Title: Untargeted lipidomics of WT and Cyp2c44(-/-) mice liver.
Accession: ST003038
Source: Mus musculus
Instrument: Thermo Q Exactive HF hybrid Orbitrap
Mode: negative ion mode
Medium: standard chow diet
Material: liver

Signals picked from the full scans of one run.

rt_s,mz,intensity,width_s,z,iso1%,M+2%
444,216.6273,5.5e5,6,-,-,-
444,563.5042,4.3e5,8,1,50,-
444,216.6340,3.4e5,6,-,-,-
444,827.4880,3.2e5,4,-,-,-
444,713.4479,2.6e5,4,-,-,-
444,605.5150,1.9e5,9,-,-,-
444,617.4417,1.5e5,4,-,-,-
444,634.4407,1.4e5,4,-,-,-
444,225.1135,1.3e5,29,-,-,-
444,626.5075,1.3e5,19,-,-,-
444,696.5501,1.3e5,13,-,-,-
444,679.4062,1.2e5,7,-,-,-
445,508.3564,5.0e5,6,1,37,-
445,577.4329,2.2e5,6,-,-,-
445,300.9668,1.3e5,6,-,-,-
445,301.2181,1.1e5,29,-,-,-
446,750.5353,1.0e6,5,1,44,-
446,539.4687,7.6e5,10,1,35,-
446,840.5411,7.4e5,5,1,47,-
446,443.2479,6.5e5,3,-,-,-
446,746.4991,4.0e5,11,1,55,-
446,465.3405,3.6e5,8,1,37,-
446,513.3437,1.6e5,14,-,-,-
448,520.3778,8.3e5,5,1,34,-
448,802.5011,5.4e5,5,1,46,-
448,884.5658,4.4e5,13,1,50,-
448,637.4680,1.6e5,23,-,-,-
449,681.4224,8.5e5,6,1,51,-
449,668.4457,5.8e5,19,-,-,-
449,730.5038,5.5e5,6,-,-,-
449,463.4165,4.4e5,6,-,-,-
449,641.4204,3.8e5,6,1,45,-
449,493.3357,3.7e5,5,-,-,-
449,738.4725,2.8e5,6,-,-,-
449,655.3975,2.5e5,6,-,-,-
449,586.4690,1.8e5,5,-,-,-
449,925.5185,1.6e5,10,1,55,-
449,200.1196,1.3e5,29,-,-,-
449,653.4249,1.3e5,14,-,-,-
449,698.4167,9.6e4,12,-,-,-
450,355.2862,4.1e5,7,-,-,-
450,756.5185,3.9e5,10,-,-,-
450,848.5097,3.3e5,5,1,47,-
450,547.4740,2.7e5,7,1,34,-
450,525.4871,2.0e5,8,-,-,-
450,786.5083,1.8e5,7,-,-,-
450,854.5597,1.2e5,7,-,-,-
450,764.4867,1.2e5,8,-,-,-
451,830.5211,5.7e5,7,1,46,-
451,936.6192,5.3e5,6,1,56,-
451,774.5303,5.1e5,8,1,44,-
451,772.5138,4.3e5,13,1,41,-
451,728.4881,3.4e5,5,-,-,-
451,909.4904,2.8e5,5,-,-,-
451,863.5155,9.5e4,9,-,-,-
452,858.5518,1.2e6,7,1,46,-
452,553.4845,8.3e5,15,1,41,-
452,579.4995,8.3e5,17,-,-,-
452,962.6348,5.9e5,6,1,49,-
452,467.4474,5.6e5,13,1,42,-
452,497.3491,5.5e5,5,-,-,-
452,752.4881,3.1e5,5,-,-,-
452,501.4098,2.9e5,5,-,-,-
452,926.5776,2.5e5,6,1,56,-
452,861.5160,1.8e5,8,-,-,-
452,578.4872,1.3e5,11,-,-,-
452,909.5703,9.6e4,7,-,-,-
453,899.5302,1.2e6,5,1,51,-
453,603.4049,6.7e5,7,-,-,-
453,381.3017,2.4e5,6,-,-,-
453,673.4105,1.2e5,10,-,-,-
453,782.5308,1.1e5,7,-,-,-
453,950.5658,1.1e5,10,-,-,-
454,605.4060,8.4e5,5,1,37,-
454,731.5081,2.3e5,9,-,-,-
454,915.5278,1.4e5,6,-,-,-
454,758.4990,1.3e5,12,-,-,-
454,857.5386,1.2e5,9,-,-,-
455,805.5233,9.5e5,15,1,35,-
455,885.4905,7.5e5,5,1,54,-
455,701.4388,7.4e5,7,1,21,-
455,650.4353,7.3e5,16,-,-,-
455,490.3578,6.1e5,4,1,36,-
455,606.3836,5.0e5,6,1,40,-
455,204.3767,4.3e5,7,-,-,-
455,546.4204,2.6e5,7,-,-,-
455,848.5674,2.6e5,6,-,-,-
455,204.3829,2.5e5,6,-,-,-
455,811.7252,2.2e5,6,-,-,-
455,766.5046,2.2e5,6,-,-,-
455,204.6275,2.1e5,6,-,-,-
455,757.5219,1.9e5,10,-,-,-
455,914.5422,1.6e5,5,-,-,-
455,811.4975,1.1e5,6,-,-,-
457,888.5973,7.4e5,8,1,51,-
457,826.5241,5.6e5,9,1,53,-
457,321.2805,3.5e5,5,-,-,-
457,771.5018,2.0e5,13,-,-,-
458,879.5037,7.8e5,6,-,-,-
458,914.6144,7.1e5,6,1,57,-
